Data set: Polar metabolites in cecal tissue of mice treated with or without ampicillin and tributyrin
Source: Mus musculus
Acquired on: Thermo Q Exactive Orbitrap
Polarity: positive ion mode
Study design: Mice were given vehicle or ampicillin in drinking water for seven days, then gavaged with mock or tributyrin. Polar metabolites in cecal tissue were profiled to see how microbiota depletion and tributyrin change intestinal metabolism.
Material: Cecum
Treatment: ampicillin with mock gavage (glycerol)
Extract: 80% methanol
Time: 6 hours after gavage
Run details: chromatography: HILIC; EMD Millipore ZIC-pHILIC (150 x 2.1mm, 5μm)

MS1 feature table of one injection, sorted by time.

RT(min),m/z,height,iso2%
11.79,162.076,1.6e5,-
11.79,244.191,1.2e5,-
11.79,137.046,1.1e5,-
11.79,123.078,9.0e4,-
11.79,89.034,8.5e4,-
11.79,195.123,8.4e4,-
11.79,154.050,6.6e4,-
11.79,117.074,6.4e4,-
11.79,129.138,5.2e4,-
11.79,153.066,4.8e4,-
11.79,88.050,4.6e4,-
11.82,144.102,2.5e5,-
11.82,188.128,1.3e5,-
11.82,150.112,1.3e5,-
11.82,253.122,1.2e5,-
11.82,146.165,1.1e5,-
11.82,203.015,1.0e5,-
11.82,140.082,8.5e4,-
11.82,171.149,7.8e4,-
11.82,148.060,7.7e4,-
11.82,106.050,7.6e4,-
11.82,97.076,5.4e4,-
11.82,92.070,5.3e4,-
11.82,204.087,5.2e4,-
11.82,138.066,5.1e4,-
11.85,144.982,5.5e5,-
11.85,172.133,3.5e5,-
11.85,267.109,1.0e5,-
11.85,127.086,7.7e4,-
11.85,160.901,7.0e4,-
11.85,226.180,6.8e4,-
11.85,101.115,6.8e4,-
11.85,62.060,6.3e4,-
11.85,158.081,6.2e4,-
11.85,102.066,5.2e4,-
11.85,305.134,4.7e4,-
11.85,213.123,4.7e4,-
11.85,166.107,4.7e4,-
11.89,123.055,5.4e5,-
11.89,149.082,2.6e5,-
11.89,150.058,1.3e5,-
11.89,156.102,1.2e5,-
11.89,218.989,8.9e4,-
11.89,156.065,7.5e4,-
11.89,192.123,7.5e4,-
11.89,174.112,7.0e4,-
11.89,278.211,4.6e4,-
11.92,276.048,5.5e4,-
11.92,227.114,4.5e4,-
11.95,262.111,6.7e4,-
11.95,260.074,6.5e4,-
11.95,170.970,6.3e4,-
11.95,191.055,6.2e4,-
11.95,87.055,5.7e4,-
11.95,172.097,4.9e4,-
11.95,284.134,4.7e4,-
11.95,220.082,4.6e4,-
11.98,239.139,5.5e5,-
11.98,167.048,5.3e5,-
11.98,276.196,3.2e5,-
11.98,129.066,2.9e5,-
11.98,205.082,1.2e5,-
11.98,241.154,9.8e4,-
11.98,205.004,8.7e4,-
11.98,190.118,7.4e4,-
11.98,107.070,5.7e4,-
11.98,256.165,5.3e4,-
11.98,219.134,5.3e4,-
11.98,189.030,5.1e4,-
11.98,137.065,4.6e4,-
11.98,186.944,4.5e4,-
12.02,214.091,4.2e5,-
12.02,206.102,2.2e5,-
12.02,315.158,8.4e4,-
12.02,209.069,8.1e4,-
12.02,105.068,5.8e4,-
12.02,119.083,5.8e4,-
12.02,433.139,5.7e4,-
12.02,246.095,4.7e4,-
12.02,825.424,5.8e4,-
12.05,105.074,5.6e5,-
12.05,131.118,4.3e5,-
12.05,114.055,1.3e5,-
12.05,235.080,1.2e5,-
12.05,212.139,9.0e4,-
12.05,160.097,7.7e4,-
12.05,198.076,6.0e4,-
12.05,129.054,5.6e4,-
12.05,213.094,5.2e4,-
12.06,548.268,6.0e4,-
12.06,825.174,5.3e4,-
12.06,445.165,4.9e4,-
12.06,455.121,4.5e4,-
12.08,87.044,4.0e5,-
12.08,131.081,1.9e5,-
12.08,218.113,1.9e5,-
12.08,99.055,1.5e5,-
12.08,201.087,1.3e5,-
12.08,272.134,5.5e4,-
12.08,229.155,4.9e4,-
12.08,101.107,4.8e4,-
12.11,136.076,4.9e5,-
12.11,221.042,3.8e5,-
12.11,174.085,3.8e5,-
12.11,191.105,3.2e5,-
12.11,145.100,2.2e5,-
12.11,251.054,2.1e5,-
12.11,252.048,2.1e5,-
12.11,258.108,1.5e5,-
12.11,125.071,1.2e5,-
12.11,274.187,1.1e5,-
12.11,122.084,1.1e5,-
12.11,281.107,1.0e5,-
12.11,265.131,9.8e4,-
12.11,255.108,8.7e4,-
12.11,232.040,8.0e4,-
12.11,123.044,7.4e4,-
12.11,216.066,6.5e4,-
12.11,202.107,6.3e4,-
12.11,87.063,6.2e4,-
12.11,132.077,6.0e4,-
12.11,141.102,6.0e4,-
12.11,119.049,5.9e4,-
12.11,83.085,5.2e4,-
12.11,261.121,4.8e4,-
12.12,463.133,1.4e5,9
12.12,447.159,1.0e5,-
12.12,565.156,9.1e4,8
12.12,587.137,5.2e4,-
12.15,124.039,2.7e5,-
12.15,236.073,1.0e5,-
12.15,226.045,9.0e4,-
12.15,390.109,8.7e4,-
12.15,297.144,8.6e4,-
12.15,172.119,8.4e4,-
12.15,115.086,6.4e4,-
12.15,157.097,5.6e4,-
12.15,273.043,4.9e4,-
12.15,218.223,4.7e4,-
12.15,488.177,8.5e4,5
12.18,103.086,6.2e5,-
12.18,277.089,5.8e5,-
12.18,72.978,1.8e5,-
12.18,117.102,1.5e5,-
12.18,193.097,7.0e4,-
12.18,303.166,6.5e4,-
12.18,324.137,5.5e4,-
12.18,215.139,4.8e4,-
12.21,368.127,6.0e5,5
12.21,130.097,5.5e5,-
12.21,112.087,2.0e5,-
12.21,244.094,1.9e5,-
12.21,138.068,1.9e5,-
12.21,102.102,1.3e5,-
12.21,251.061,1.2e5,-
12.21,101.617,1.0e5,-
12.21,213.123,1.0e5,-
12.21,228.182,9.4e4,-
12.21,132.113,8.8e4,-
12.21,116.107,7.6e4,-
12.21,242.019,7.1e4,-
12.21,286.212,5.0e4,-
12.24,149.013,5.9e4,-
12.28,300.165,5.3e5,-
12.28,261.145,5.2e4,-
12.31,76.076,3.8e5,-
12.31,168.065,7.4e4,-
12.34,284.197,5.9e5,-
12.34,176.128,1.8e5,-
12.34,257.153,1.5e5,-
12.34,258.097,1.3e5,-
12.34,278.123,1.2e5,-
12.37,339.264,8.2e4,-
12.37,217.191,6.0e4,-
12.41,128.953,1.1e5,-
12.41,72.979,6.5e4,-
12.44,164.092,1.8e5,-
12.44,157.061,1.1e5,-
12.44,62.982,6.9e4,-
12.44,289.139,6.4e4,-
12.44,123.040,4.5e4,-
12.47,184.060,4.2e5,-
12.47,132.065,1.3e5,-
12.47,154.050,1.2e5,-
12.47,213.063,1.1e5,-
12.47,94.929,6.9e4,-
12.47,260.124,5.8e4,-
12.50,388.190,4.1e5,-
12.50,182.092,3.1e5,-
12.50,175.071,2.9e5,-
12.50,188.103,2.6e5,-
12.50,158.045,1.4e5,-
12.50,58.065,1.3e5,-
12.50,112.076,9.2e4,-
12.50,170.081,6.9e4,-
12.50,83.085,6.2e4,-
12.50,204.098,6.2e4,-
12.50,178.099,5.2e4,-
12.54,122.081,5.3e5,-
12.54,194.102,2.7e5,-
